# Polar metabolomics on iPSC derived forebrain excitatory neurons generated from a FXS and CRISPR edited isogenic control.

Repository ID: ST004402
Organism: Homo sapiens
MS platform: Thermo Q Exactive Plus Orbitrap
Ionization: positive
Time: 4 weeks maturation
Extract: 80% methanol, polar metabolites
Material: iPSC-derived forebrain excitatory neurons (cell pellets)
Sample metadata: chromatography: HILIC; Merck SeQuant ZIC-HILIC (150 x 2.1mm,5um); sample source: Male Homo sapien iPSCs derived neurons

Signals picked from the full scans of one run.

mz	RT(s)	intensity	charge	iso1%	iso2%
116.067	419	3.9e6	-	-	-
250.051	419	2.0e6	1	9	-
70.066	421	4.7e7	-	-	-
234.077	421	4.3e6	-	-	-
117.068	421	1.9e6	1	5	-
136.076	421	1.2e6	1	10	-
165.055	421	1.2e6	-	-	-
182.081	422	3.6e6	1	9	-
118.123	422	2.3e6	-	-	-
74.097	425	4.0e6	-	-	-
118.123	426	3.0e6	1	6	-
104.071	426	9.4e5	-	-	-
130.159	426	9.0e5	-	-	-
240.095	428	1.1e6	1	10	-
218.113	429	1.8e6	1	10	-
122.081	432	6.6e6	1	4	-
74.097	432	4.6e6	-	-	-
130.159	438	8.4e5	-	-	-
128.954	438	6.6e5	-	-	-
162.113	439	5.8e7	1	8	1
146.118	439	1.6e7	1	8	-
131.118	439	7.6e5	1	8	-
74.097	441	4.0e6	-	-	-
87.045	441	1.8e6	1	5	-
117.074	441	8.7e5	-	-	-
123.041	441	6.2e5	1	12	-
130.159	444	8.0e5	-	-	-
188.035	445	9.0e5	1	6	6
74.097	447	4.0e6	-	-	-
171.149	447	2.4e6	-	-	-
87.045	447	1.0e6	-	-	-
166.053	448	8.4e6	1	6	4
198.089	448	1.7e6	1	7	-
149.027	448	1.2e6	1	6	5
136.062	448	1.2e6	-	-	-
90.092	448	7.9e5	-	-	-
88.113	448	6.5e5	1	8	-
95.061	452	3.8e6	-	-	-
132.102	452	9.1e5	-	-	-
255.101	452	6.4e5	1	8	-
168.077	457	9.7e7	1	7	-
95.061	457	4.7e6	1	5	-
124.087	457	9.1e5	1	9	-
122.071	457	5.5e5	1	11	-
169.074	458	1.0e6	-	-	-
120.056	458	7.5e5	1	7	-
294.118	460	9.0e5	1	16	-
178.123	461	3.5e6	-	-	-
282.118	461	5.2e5	1	18	-
713.066	468	7.6e5	1	8	77
446.053	468	6.1e5	-	-	-
340.047	468	6.0e5	-	-	-
711.070	468	5.8e5	1	8	-
338.050	470	7.2e5	-	-	-
74.061	471	2.6e6	-	-	-
121.069	474	3.2e6	-	-	-
205.068	474	1.2e6	1	6	-
132.102	474	8.5e5	-	-	-
132.077	474	7.9e5	-	-	-
239.139	474	6.3e5	1	16	-
102.055	476	1.3e7	-	-	-
164.029	476	1.3e6	1	5	-
212.095	477	3.6e7	1	8	4
168.069	477	8.5e5	-	-	-
256.093	478	9.4e5	1	10	-
88.076	480	2.5e6	-	-	-
114.066	480	7.7e5	-	-	-
146.081	480	6.0e5	1	7	-
120.066	481	8.5e7	1	4	1
102.055	481	2.2e7	1	4	-
74.061	481	2.1e7	1	4	-
234.077	481	4.9e6	1	8	5
194.085	481	7.2e5	1	14	-
118.087	484	1.4e7	-	-	-
90.055	484	3.6e6	-	-	-
132.066	486	2.1e7	1	6	1
74.097	486	5.1e6	-	-	-
88.076	486	2.7e6	-	-	-
86.061	487	2.7e6	1	5	-
258.110	489	4.1e7	1	9	1
90.055	489	1.2e7	1	4	-
132.092	489	8.9e5	-	-	-
343.164	489	8.3e5	1	16	-
132.070	489	6.5e5	-	-	-
133.074	490	4.3e6	1	5	-
132.073	490	3.2e6	-	-	-
132.061	490	7.7e5	-	-	-
132.090	490	6.4e5	-	-	-
280.092	491	8.2e6	1	10	1
86.097	491	1.4e6	-	-	-
132.077	493	4.1e8	1	4	-
90.055	493	1.3e7	1	4	-
296.066	493	6.6e5	-	-	-
104.107	494	1.4e7	1	6	-
114.066	494	1.0e7	1	6	-
110.072	496	1.7e6	-	-	-
136.048	496	8.3e5	-	-	-
154.059	496	6.8e5	-	-	-
132.086	496	5.9e5	-	-	-
156.077	497	5.5e6	-	-	-
